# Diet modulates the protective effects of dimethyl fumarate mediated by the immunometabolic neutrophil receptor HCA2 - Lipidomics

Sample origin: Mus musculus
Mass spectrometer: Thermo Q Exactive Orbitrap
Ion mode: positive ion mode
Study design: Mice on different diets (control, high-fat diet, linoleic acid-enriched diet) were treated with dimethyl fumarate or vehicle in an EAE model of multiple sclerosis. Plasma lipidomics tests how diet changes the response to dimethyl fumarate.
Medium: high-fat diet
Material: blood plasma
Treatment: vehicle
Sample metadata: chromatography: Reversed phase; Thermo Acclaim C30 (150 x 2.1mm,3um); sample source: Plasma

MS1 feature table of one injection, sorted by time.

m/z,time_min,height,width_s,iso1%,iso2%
1561.099,7.45,3.6e6,22,-,-
1660.128,7.45,3.4e6,13,108,56
1582.077,7.45,3.2e6,18,93,-
830.650,7.45,2.3e6,16,-,-
818.508,7.45,2.1e6,14,44,-
1217.817,7.45,1.5e6,11,81,-
988.524,7.45,1.4e6,14,68,23
777.590,7.45,1.3e6,11,28,-
1700.079,7.45,1.3e6,8,-,-
830.634,7.45,1.2e6,14,-,-
1192.808,7.45,1.1e6,8,-,-
830.462,7.45,1.0e6,13,-,-
828.045,7.45,8.5e5,14,-,-
938.506,7.45,8.4e5,14,55,-
887.512,7.45,6.7e5,18,-,-
1411.002,7.45,6.4e5,13,-,-
1439.023,7.45,5.4e5,8,-,-
860.491,7.45,4.8e5,16,71,-
760.199,7.45,4.7e5,17,-,-
1219.533,7.45,4.4e5,11,-,-
1360.994,7.45,3.2e5,16,-,-
1409.990,7.45,3.2e5,11,-,-
828.603,7.45,3.1e5,14,-,-
571.372,7.45,2.7e5,11,-,-
646.419,7.45,2.7e5,11,-,-
1074.483,7.45,2.6e5,16,-,-
609.441,7.45,2.4e5,13,-,-
727.573,7.50,6.3e6,18,47,11
623.502,7.50,3.5e6,14,43,-
820.507,7.50,2.8e6,14,49,-
429.371,7.50,1.8e6,18,37,-
749.555,7.50,1.8e6,16,47,-
742.536,7.50,1.2e6,16,53,-
1510.078,7.50,1.2e6,16,-,-
1532.060,7.50,1.2e6,11,85,-
1024.705,7.50,1.1e6,24,76,-
689.481,7.50,1.0e6,14,-,-
768.494,7.50,9.7e5,14,-,-
848.575,7.50,8.9e5,14,62,-
780.612,7.50,8.6e5,14,-,-
677.557,7.50,7.5e5,11,-,-
839.552,7.50,6.9e5,21,67,47
1046.719,7.50,6.6e5,19,164,-
905.514,7.50,5.2e5,11,-,-
1124.501,7.50,4.5e5,14,52,-
743.461,7.50,4.3e5,14,-,-
1006.492,7.50,4.3e5,13,-,-
810.592,7.50,3.9e5,11,-,-
884.537,7.50,3.9e5,19,-,-
839.599,7.50,3.3e5,17,-,-
764.515,7.50,2.6e5,24,-,-
1474.837,7.54,4.1e6,11,82,-
1496.819,7.54,2.6e6,8,81,-
1491.865,7.54,2.6e6,11,85,38
900.557,7.54,1.1e6,14,44,-
445.366,7.54,8.2e5,24,47,-
826.533,7.59,8.4e6,11,-,-
1657.096,7.59,6.3e5,18,-,-
762.541,7.59,4.3e5,11,-,-
846.521,7.63,8.4e6,18,44,11
721.584,7.63,4.9e6,15,38,-
1608.092,7.63,3.8e6,15,130,-
880.581,7.63,3.6e6,15,67,-
1558.076,7.63,3.1e6,11,95,-
794.511,7.63,2.5e6,15,43,-
814.534,7.63,1.7e6,8,69,-
1002.692,7.63,1.4e6,21,77,-
1193.313,7.63,1.2e6,15,125,-
1249.737,7.63,1.1e6,12,-,-
863.509,7.63,9.2e5,18,-,-
800.577,7.63,9.0e5,29,-,-
1486.080,7.63,8.5e5,18,-,-
1205.814,7.63,8.0e5,18,-,-
914.513,7.63,6.0e5,18,-,-
689.148,7.63,5.2e5,14,-,-
1512.096,7.67,6.6e6,15,81,43
1534.077,7.67,5.8e6,15,97,88
1652.080,7.67,3.6e6,15,78,-
1517.100,7.67,3.5e6,12,69,-
1181.314,7.67,2.0e6,15,134,-
825.585,7.67,2.0e6,15,-,-
1227.748,7.67,1.5e6,12,-,-
1658.113,7.67,1.5e6,15,128,-
1446.106,7.67,1.2e6,12,-,-
1218.820,7.67,1.2e6,18,118,-
793.053,7.67,9.2e5,15,-,-
1602.073,7.67,8.6e5,21,95,73
1627.081,7.67,8.5e5,37,-,-
1559.586,7.67,8.0e5,12,-,-
1215.308,7.67,7.6e5,12,119,-
1676.076,7.67,6.8e5,46,161,-
647.501,7.67,6.6e5,14,-,-
767.541,7.67,6.3e5,18,-,-
674.472,7.67,6.1e5,24,-,-
1339.010,7.67,5.9e5,18,-,-
1609.603,7.73,6.2e6,13,102,22
844.521,7.73,5.5e6,18,47,-
1206.321,7.73,5.2e6,13,166,-
1231.330,7.73,5.1e6,13,199,-
2012.883,7.73,3.8e6,11,52,-
